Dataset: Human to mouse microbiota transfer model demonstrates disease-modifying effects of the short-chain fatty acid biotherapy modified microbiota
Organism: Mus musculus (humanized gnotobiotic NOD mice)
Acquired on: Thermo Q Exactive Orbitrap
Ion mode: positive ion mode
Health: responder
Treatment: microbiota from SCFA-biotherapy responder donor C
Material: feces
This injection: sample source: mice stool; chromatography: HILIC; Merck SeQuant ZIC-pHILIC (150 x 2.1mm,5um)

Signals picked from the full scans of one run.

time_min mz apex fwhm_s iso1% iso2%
15.12 333.1644 1.5e6 15 - -
15.13 244.2023 5.5e6 24 - -
15.13 264.1083 2.8e6 16 16 -
15.13 406.1319 2.7e6 20 - -
15.13 533.2941 1.3e6 15 - -
15.15 321.1485 4.9e6 18 - -
15.15 285.1439 2.3e6 19 - -
15.15 425.2403 2.1e6 17 38 -
15.15 416.2147 1.8e6 56 - -
15.15 359.1569 1.5e6 19 - -
15.15 425.1347 1.3e6 16 - -
15.15 259.0928 1.3e6 32 - -
15.16 342.1249 1.9e6 13 - -
15.16 224.1212 1.4e6 11 - -
15.19 384.1506 4.8e6 35 17 -
15.21 335.0642 3.3e6 18 12 -
15.21 334.1604 2.5e6 37 33 -
15.21 241.0822 1.9e6 17 - -
15.21 331.1494 1.3e6 12 - -
15.22 354.2027 3.8e6 16 23 -
15.22 313.1393 1.8e6 14 - -
15.22 234.1089 1.2e6 15 - -
15.22 322.1508 1.2e6 23 - -
15.25 291.1548 2.9e6 31 - -
15.25 363.1758 1.6e6 22 - -
15.25 267.1132 1.5e6 65 - -
15.25 323.1323 1.2e6 14 - -
15.25 116.0344 1.2e6 16 - -
15.27 315.1790 1.8e6 21 - -
15.27 254.1505 1.7e6 22 - -
15.27 139.0555 1.6e6 12 - -
15.27 399.2271 1.2e6 27 - -
15.28 470.1869 1.1e6 26 - -
15.30 132.0771 1.5e6 14 - -
15.31 174.0877 4.5e6 26 - -
15.31 118.0951 4.4e6 15 - -
15.31 497.3032 4.1e6 74 - -
15.31 386.2044 2.7e6 15 - -
15.31 130.1592 2.3e6 39 - -
15.31 275.1362 2.1e6 25 - -
15.31 118.0541 1.4e6 16 - -
15.31 424.2185 1.2e6 21 - -
15.31 344.2548 1.1e6 16 - -
15.33 118.0934 3.4e6 15 - -
15.33 501.2299 2.7e6 15 42 -
15.33 245.1136 2.6e6 19 - -
15.34 118.0776 5.0e6 13 - -
15.34 118.0724 4.2e6 9 - -
15.34 118.1022 3.1e6 7 - -
15.34 336.0481 2.1e6 16 - -
15.36 232.0456 1.9e6 15 - -
15.37 119.0836 2.3e6 13 - -
15.39 266.1237 4.7e6 19 - -
15.39 247.1655 1.4e6 26 - -
15.39 139.0685 1.4e6 16 - -
15.40 205.0824 1.4e6 22 - -
15.42 326.1711 2.2e6 20 - -
15.43 296.1604 2.7e6 27 - -
15.43 118.1215 1.2e6 14 - -
15.43 244.1295 1.2e6 18 - -
15.45 198.0977 5.6e6 44 - -
15.45 148.0041 3.9e6 18 - -
15.45 118.0757 2.7e6 15 - -
15.45 251.0369 2.1e6 14 - -
15.45 373.1605 1.4e6 15 - -
15.45 202.0827 1.3e6 15 - -
15.46 203.1143 4.4e6 17 - -
15.46 110.0601 1.6e6 26 - -
15.46 327.1546 1.6e6 26 - -
15.46 226.0383 1.3e6 15 - -
15.46 163.0604 1.2e6 13 - -
15.48 248.0591 2.8e6 21 - -
15.48 198.0527 2.3e6 11 - -
15.48 162.0875 1.5e6 13 - -
15.48 443.2595 1.4e6 16 - -
15.49 318.1301 2.9e6 19 - -
15.49 415.1463 2.8e6 15 - -
15.49 310.1764 2.7e6 25 - -
15.49 447.2089 2.2e6 18 - -
15.49 224.0669 1.8e6 16 - -
15.49 263.1238 1.7e6 15 - -
15.49 368.1935 1.5e6 13 - -
15.49 227.1142 1.3e6 15 - -
15.49 418.1997 1.1e6 7 - -
15.51 345.1651 5.7e6 15 24 -
15.51 238.0455 3.0e6 14 - -
15.51 143.0487 2.2e6 17 - -
15.51 254.0193 1.5e6 12 - -
15.51 175.1081 1.1e6 14 - -
15.54 403.1348 5.5e6 29 - -
15.56 129.0548 2.8e6 23 - -
15.56 283.1409 2.3e6 16 - -
15.56 295.1655 1.4e6 18 - -
15.56 273.1201 1.2e6 23 - -
15.57 219.0271 3.4e6 15 - -
15.57 277.1399 3.1e6 22 - -
15.57 406.2193 2.0e6 15 - -
15.57 299.1602 1.9e6 17 - -
15.57 245.1500 1.2e6 13 - -
15.57 198.0402 1.2e6 16 - -
15.57 257.1249 1.1e6 13 - -
15.57 380.1830 1.1e6 18 - -
15.59 205.1188 4.5e6 18 - -
15.59 452.2145 3.1e6 15 - -
15.59 436.1847 2.5e6 28 - -
15.59 281.1499 2.2e6 20 - -
15.59 304.1508 2.1e6 16 - -
15.59 319.1491 2.1e6 19 - -
15.59 422.1063 1.7e6 18 - -
15.59 111.0442 1.5e6 25 - -
15.59 318.1665 1.4e6 16 - -
15.59 333.1781 1.2e6 22 - -
15.60 272.1594 2.8e6 16 - -
15.60 285.1442 2.4e6 15 - -
15.60 252.1083 1.7e6 19 - -
15.60 446.1922 1.1e6 33 - -
15.62 184.0279 2.8e6 13 - -
15.62 421.1457 1.2e6 22 - -
15.63 297.0964 1.1e6 14 - -
15.65 445.1931 2.8e6 44 - -
15.65 241.1187 2.3e6 17 - -
15.65 358.1221 2.2e6 12 20 -
15.65 310.1137 1.7e6 22 - -
15.65 397.2337 1.3e6 15 34 -
15.65 305.1337 1.2e6 20 - -
15.66 337.1609 5.2e6 19 - -
15.66 288.1197 2.2e6 16 - -
15.66 260.1441 1.7e6 16 - -
15.66 218.1220 1.6e6 21 30 -
15.66 418.2307 1.4e6 37 - -
15.66 343.1862 1.1e6 15 - -
15.66 482.1983 1.1e6 15 - -
15.68 374.0962 3.1e6 14 - -
15.71 323.1451 3.2e6 28 - -
15.71 264.6190 2.3e6 13 33 -
15.71 150.0764 2.1e6 16 - -
15.71 434.2187 1.8e6 31 - -
15.72 246.1088 4.6e6 16 11 -
15.72 340.1873 1.3e6 31 - -
15.72 348.0709 1.1e6 15 - -
15.74 360.1766 2.5e6 21 - -
15.74 195.0293 2.4e6 15 - -
15.74 231.0979 1.6e6 16 - -
15.74 268.0816 1.2e6 16 - -
15.75 290.0873 2.7e6 22 - -
15.75 258.1087 1.6e6 19 - -
15.75 117.0548 1.4e6 12 - -
15.77 419.2132 1.5e6 40 40 -
15.78 269.1863 3.5e6 34 18 -
15.78 244.1660 2.1e6 53 - -
15.78 273.0609 1.1e6 16 - -
15.80 399.1449 3.6e6 20 28 -
15.80 242.1252 2.2e6 13 - -
15.80 398.1333 2.0e6 15 - -
15.81 160.0801 3.0e6 14 - -
15.81 342.1660 2.1e6 24 - -
15.81 168.0786 1.2e6 53 - -
15.83 389.1184 2.3e6 20 - -
15.83 312.1641 1.2e6 18 - -
15.85 367.1141 3.5e6 16 21 -
15.85 177.1003 1.2e6 12 - -
15.86 298.1040 3.0e6 24 - -
15.86 113.0711 2.3e6 13 - -
15.88 198.0854 3.9e6 13 - -
15.88 339.1545 2.5e6 16 - -
15.88 614.3017 1.3e6 42 - -
15.89 317.1460 5.4e6 20 - -
15.89 324.1922 3.2e6 15 17 -
15.89 296.1609 2.7e6 15 - -
15.89 479.2515 1.6e6 17 - -
15.89 232.0821 1.2e6 18 - -
15.91 114.1027 1.2e6 16 - -
15.92 127.0687 4.8e6 16 - -
15.94 370.1732 4.3e6 17 - -
15.94 330.1187 3.4e6 16 - -
15.94 344.1570 1.8e6 17 - -
15.94 225.1237 1.8e6 15 - -
15.95 472.2086 2.3e6 35 - -
15.95 209.1401 2.3e6 15 - -
15.95 261.1195 1.3e6 16 - -
15.95 176.1284 1.2e6 10 - -
15.97 110.0571 1.3e6 13 - -
15.98 267.1345 2.0e6 18 - -
15.98 429.2465 1.4e6 18 - -
15.98 509.2622 1.3e6 22 - -
16.00 334.1615 2.1e6 22 - -
16.00 452.1766 1.1e6 20 - -
16.01 360.1496 2.4e6 55 - -
16.01 261.1563 1.9e6 13 - -
16.01 278.1869 1.4e6 21 - -
16.01 421.1462 1.2e6 22 - -
16.01 300.1675 1.1e6 11 - -
16.03 231.0383 1.3e6 14 - -
16.03 366.1307 1.1e6 16 - -
16.05 310.1766 4.4e6 18 - -
16.06 381.0797 2.4e6 32 - -
16.06 329.0976 1.6e6 12 - -
16.06 358.2095 1.1e6 16 - -
16.08 253.1187 1.3e6 11 - -
16.08 233.1499 1.3e6 17 - -
